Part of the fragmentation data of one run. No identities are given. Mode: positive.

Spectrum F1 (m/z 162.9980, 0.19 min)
```text
143.997 [276];
140.983 [594];
140.972 [255];
140.030 [1649];
139.982 [9999];
138.985 [521];
123.945 [162];
120.981 [799];
117.980 [288];
116.966 [5117];
115.970 [156];
105.034 [170];
102.970 [1142];
98.956 [435];
90.948 [167];
84.960 [3911];
80.945 [994];
55.935 [361]
```

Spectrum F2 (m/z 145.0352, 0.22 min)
```text
138.991 [286];
135.008 [124];
134.013 [247];
133.965 [137];
122.019 [6723];
121.966 [889];
120.981 [1961];
118.968 [241];
117.970 [150];
116.972 [179];
102.970 [3161];
97.008 [608];
86.956 [146];
85.963 [249];
84.960 [9999];
62.930 [162];
59.941 [357];
56.965 [683]
```

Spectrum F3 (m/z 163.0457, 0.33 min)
```text
163.046 [2510];
143.997 [516];
140.030 [4228];
139.982 [5414];
135.008 [569];
134.012 [501];
128.951 [261];
120.981 [1744];
117.980 [483];
116.966 [2359];
116.002 [255];
113.964 [270];
105.033 [795];
102.970 [2685];
90.948 [274];
84.960 [9999];
80.945 [290];
55.935 [670]
```

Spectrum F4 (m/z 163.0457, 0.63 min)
```text
163.046 [1185];
143.997 [315];
140.982 [583];
140.030 [2585];
139.982 [9999];
138.986 [274];
135.008 [293];
134.013 [378];
120.981 [911];
116.966 [4892];
116.002 [266];
115.970 [370];
105.034 [317];
102.970 [1077];
98.955 [346];
84.960 [4572];
80.945 [1178];
55.935 [140]
```

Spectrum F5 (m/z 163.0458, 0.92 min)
```text
163.046 [1020];
143.997 [299];
140.982 [384];
140.030 [1805];
139.982 [9999];
138.986 [290];
135.008 [315];
134.012 [354];
120.981 [803];
117.966 [154];
116.966 [5478];
115.970 [273];
105.034 [447];
102.970 [1299];
98.956 [370];
84.960 [4419];
80.945 [997];
55.935 [240]
```

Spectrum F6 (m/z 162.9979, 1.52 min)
```text
143.997 [296];
140.982 [571];
140.030 [1839];
139.982 [9999];
138.986 [262];
135.008 [274];
134.012 [406];
120.981 [950];
117.966 [139];
116.966 [5829];
116.002 [135];
115.970 [127];
105.033 [411];
102.970 [1247];
98.956 [554];
84.960 [4226];
80.945 [1280];
55.935 [239]
```

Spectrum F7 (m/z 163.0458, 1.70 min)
```text
163.046 [819];
140.982 [511];
140.030 [1661];
139.982 [9999];
138.986 [341];
135.007 [256];
134.013 [284];
120.981 [629];
117.966 [234];
116.966 [4816];
115.970 [285];
105.034 [406];
102.970 [1180];
98.956 [397];
84.960 [3591];
80.945 [1120]
```

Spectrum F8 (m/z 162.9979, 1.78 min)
```text
143.997 [127];
140.983 [349];
140.030 [2347];
139.982 [9999];
138.986 [414];
135.007 [263];
134.012 [150];
120.981 [889];
116.966 [4912];
115.970 [317];
105.034 [486];
102.970 [1017];
98.956 [160];
84.960 [3784];
80.945 [1084]
```

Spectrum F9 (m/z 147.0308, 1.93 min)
```text
147.030 [264];
142.026 [1616];
124.015 [9999];
123.964 [8861];
123.023 [410];
122.019 [1474];
106.963 [319];
105.954 [320];
97.008 [1101];
88.952 [1048];
86.956 [188];
84.960 [1452];
78.997 [193];
64.928 [1489]
```

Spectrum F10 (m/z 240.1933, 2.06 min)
```text
240.193 [9999];
218.008 [750];
199.997 [1360];
193.833 [702];
137.830 [637];
121.065 [682];
89.060 [1054];
50.909 [510]
```

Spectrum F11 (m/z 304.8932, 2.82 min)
```text
104.897 [782];
92.002 [702];
90.977 [9999]
```

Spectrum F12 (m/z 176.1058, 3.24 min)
```text
137.125 [1361];
135.080 [9999];
134.071 [5905];
82.053 [1544];
67.075 [1189]
```

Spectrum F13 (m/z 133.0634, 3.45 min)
```text
123.965 [826];
117.960 [961];
107.012 [821];
104.007 [578];
99.006 [609];
98.007 [7304];
97.009 [601];
90.000 [716];
89.002 [9999];
86.097 [831];
69.065 [466];
64.928 [532];
62.929 [586];
61.085 [574];
59.002 [450]
```

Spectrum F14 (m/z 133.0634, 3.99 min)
```text
123.964 [1015];
117.959 [2427];
108.964 [654];
107.012 [828];
103.901 [572];
99.006 [1367];
98.007 [9848];
90.001 [1476];
89.002 [9999];
86.096 [2446];
64.928 [867];
62.930 [874];
53.989 [575]
```

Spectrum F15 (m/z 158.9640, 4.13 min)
```text
90.977 [9999];
70.029 [275];
65.891 [231]
```

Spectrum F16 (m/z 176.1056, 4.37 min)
```text
176.105 [9477];
135.079 [9999];
134.072 [5097];
108.068 [911];
97.939 [571];
95.061 [1616];
82.053 [4372]
```

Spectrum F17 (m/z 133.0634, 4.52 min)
```text
133.063 [2798];
123.964 [1567];
117.960 [1302];
111.864 [617];
99.006 [961];
98.007 [9999];
92.037 [1018];
90.001 [825];
89.002 [8432];
86.096 [3056];
71.063 [703];
66.965 [592];
65.026 [984];
64.928 [1318];
61.027 [490]
```

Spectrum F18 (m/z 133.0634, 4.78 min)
```text
133.064 [2433];
123.964 [857];
117.959 [1345];
107.013 [570];
99.006 [675];
98.007 [7245];
97.009 [917];
90.000 [742];
89.002 [9999];
86.097 [3449];
79.997 [809];
75.053 [716];
65.026 [582];
64.928 [2654];
62.929 [1092];
53.955 [539]
```

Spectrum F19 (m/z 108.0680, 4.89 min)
```text
76.991 [7562];
68.050 [9999];
67.030 [7020];
53.971 [5918]
```

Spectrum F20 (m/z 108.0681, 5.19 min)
```text
108.068 [9999];
103.922 [343];
93.044 [377];
81.057 [431];
80.050 [497];
71.084 [277];
68.050 [656];
67.042 [663];
66.034 [660];
64.892 [273];
51.972 [261]
```

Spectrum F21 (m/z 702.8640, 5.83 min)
```text
430.913 [335];
362.926 [1554];
294.938 [590];
227.955 [178];
226.952 [9999];
158.964 [4873];
90.977 [4553]
```

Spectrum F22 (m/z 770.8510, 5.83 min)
```text
430.916 [816];
362.927 [1883];
294.937 [512];
227.955 [107];
226.952 [9999];
158.964 [4577];
90.977 [4685]
```

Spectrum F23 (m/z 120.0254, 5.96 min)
```text
117.960 [3017];
115.964 [1161];
114.980 [445];
113.964 [9999];
108.958 [473];
106.014 [361];
98.007 [2141];
97.010 [6137];
96.941 [867];
96.009 [811];
90.948 [1288];
89.964 [510];
89.002 [2334];
88.004 [5244];
85.007 [2754];
78.931 [870];
72.937 [2345];
60.045 [384]
```

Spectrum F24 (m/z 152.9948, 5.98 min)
```text
140.975 [563];
138.980 [681];
135.970 [814];
133.974 [1113];
117.959 [1094];
116.972 [377];
115.964 [1778];
112.018 [1242];
111.020 [1387];
101.011 [1254];
100.014 [1586];
98.007 [3337];
97.009 [4348];
90.000 [405];
89.002 [7543];
88.004 [9999];
79.997 [478];
78.999 [610]
```

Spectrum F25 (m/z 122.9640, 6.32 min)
```text
88.023 [3789];
79.018 [9999];
70.013 [1589];
61.008 [116];
56.965 [3127]
```

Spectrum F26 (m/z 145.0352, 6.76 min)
```text
145.035 [164];
138.992 [245];
134.012 [454];
126.972 [236];
122.019 [9740];
121.966 [5585];
120.981 [1952];
118.967 [234];
116.972 [293];
116.002 [162];
104.008 [164];
103.956 [439];
102.970 [3374];
97.008 [835];
85.963 [267];
84.960 [9999];
62.929 [1012];
56.965 [513]
```

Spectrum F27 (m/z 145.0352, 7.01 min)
```text
145.035 [140];
138.991 [251];
134.012 [280];
126.972 [152];
122.019 [7753];
121.966 [1393];
120.981 [2099];
118.967 [179];
116.972 [194];
104.009 [184];
103.956 [118];
102.970 [2978];
97.008 [610];
85.963 [198];
84.960 [9999];
67.935 [132];
62.930 [234];
56.965 [496]
```

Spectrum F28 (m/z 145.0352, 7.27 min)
```text
145.035 [128];
138.991 [313];
135.008 [114];
134.012 [278];
125.986 [118];
123.023 [137];
122.019 [8505];
121.966 [899];
120.981 [2137];
118.968 [119];
116.972 [149];
104.009 [125];
102.970 [3181];
97.008 [665];
85.963 [240];
84.960 [9999];
62.930 [153];
56.965 [497]
```

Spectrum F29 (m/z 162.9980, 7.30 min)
```text
143.997 [374];
140.983 [464];
140.972 [252];
140.030 [2597];
139.982 [9999];
138.986 [407];
138.034 [249];
134.012 [439];
120.981 [1056];
117.966 [252];
116.966 [5039];
105.033 [430];
102.970 [1575];
98.955 [433];
84.960 [4931];
80.945 [1012];
56.965 [255];
55.935 [453]
```

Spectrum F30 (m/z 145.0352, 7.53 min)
```text
145.035 [162];
138.991 [300];
135.007 [119];
134.012 [211];
122.019 [8290];
121.966 [624];
120.981 [2032];
104.009 [183];
103.956 [133];
102.970 [3242];
97.008 [719];
85.963 [249];
84.960 [9999];
56.965 [476]
```

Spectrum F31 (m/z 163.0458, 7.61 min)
```text
163.046 [1089];
143.997 [285];
140.983 [313];
140.030 [2181];
139.982 [9999];
138.986 [323];
134.012 [343];
120.981 [827];
117.966 [235];
116.966 [4743];
115.970 [149];
105.034 [433];
102.970 [1220];
98.956 [332];
90.948 [267];
84.960 [4536];
80.945 [1059];
55.935 [242]
```

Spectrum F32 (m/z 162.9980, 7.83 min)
```text
143.997 [273];
140.983 [469];
140.030 [1902];
139.982 [9999];
138.986 [340];
134.012 [356];
120.981 [888];
117.980 [250];
116.966 [4433];
115.970 [241];
105.033 [335];
102.970 [1279];
98.956 [418];
90.948 [288];
84.960 [4416];
80.945 [1031];
56.965 [152];
55.935 [311]
```

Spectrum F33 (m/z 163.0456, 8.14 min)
```text
163.046 [799];
143.997 [156];
140.982 [378];
140.030 [2008];
139.982 [9999];
138.986 [369];
135.007 [127];
134.012 [296];
122.019 [120];
120.981 [752];
116.966 [4838];
115.970 [320];
105.033 [415];
102.970 [1330];
98.955 [457];
84.960 [3737];
80.945 [959];
55.935 [303]
```

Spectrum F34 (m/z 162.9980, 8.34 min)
```text
143.997 [131];
140.983 [478];
140.973 [116];
140.030 [1940];
139.982 [9999];
138.986 [346];
138.034 [152];
135.008 [295];
134.013 [381];
120.981 [810];
116.966 [4899];
115.970 [229];
105.033 [561];
102.970 [1209];
98.956 [495];
84.960 [4111];
80.945 [1194];
55.935 [146]
```

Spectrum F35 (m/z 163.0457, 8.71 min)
```text
163.046 [831];
143.997 [427];
140.983 [418];
140.030 [1987];
139.982 [9999];
138.985 [460];
135.008 [244];
134.013 [392];
120.981 [879];
116.997 [130];
116.966 [5029];
115.970 [237];
105.034 [329];
102.970 [1394];
98.955 [488];
84.960 [4226];
80.945 [1080];
55.935 [129]
```

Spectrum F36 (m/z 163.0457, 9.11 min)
```text
163.046 [827];
143.997 [346];
140.982 [625];
140.030 [2049];
139.982 [9999];
138.986 [425];
135.008 [267];
134.012 [353];
120.981 [942];
117.966 [163];
116.966 [5419];
115.970 [285];
105.033 [390];
102.970 [1500];
98.956 [373];
84.960 [4382];
80.945 [1120];
56.965 [263]
```

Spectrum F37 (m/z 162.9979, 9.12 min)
```text
143.996 [229];
140.982 [635];
140.972 [102];
140.030 [1758];
139.982 [9999];
138.986 [313];
135.008 [147];
134.012 [382];
120.981 [680];
116.966 [5058];
116.002 [110];
115.970 [256];
105.034 [340];
102.970 [1172];
98.955 [440];
84.960 [4155];
80.945 [1208]
```

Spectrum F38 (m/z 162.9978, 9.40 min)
```text
143.996 [144];
140.982 [438];
140.030 [1833];
139.982 [9999];
138.986 [315];
135.008 [280];
134.012 [406];
120.981 [930];
116.997 [134];
116.966 [5546];
116.002 [155];
115.970 [359];
105.033 [353];
102.970 [1431];
98.955 [453];
84.960 [4611];
80.945 [1133];
56.965 [142]
```

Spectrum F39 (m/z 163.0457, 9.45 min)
```text
163.046 [1010];
143.997 [354];
140.982 [817];
140.030 [2123];
139.982 [9999];
138.985 [282];
138.034 [134];
135.007 [452];
134.012 [334];
120.981 [1043];
116.966 [5693];
115.970 [275];
105.033 [565];
102.970 [1188];
98.956 [476];
84.960 [4404];
80.945 [1031];
55.935 [133]
```

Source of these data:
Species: Rattus norvegicus
MS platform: maXis
Sample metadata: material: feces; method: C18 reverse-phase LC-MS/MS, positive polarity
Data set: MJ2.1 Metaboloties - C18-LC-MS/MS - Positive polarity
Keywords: MJ2.1 metabolites
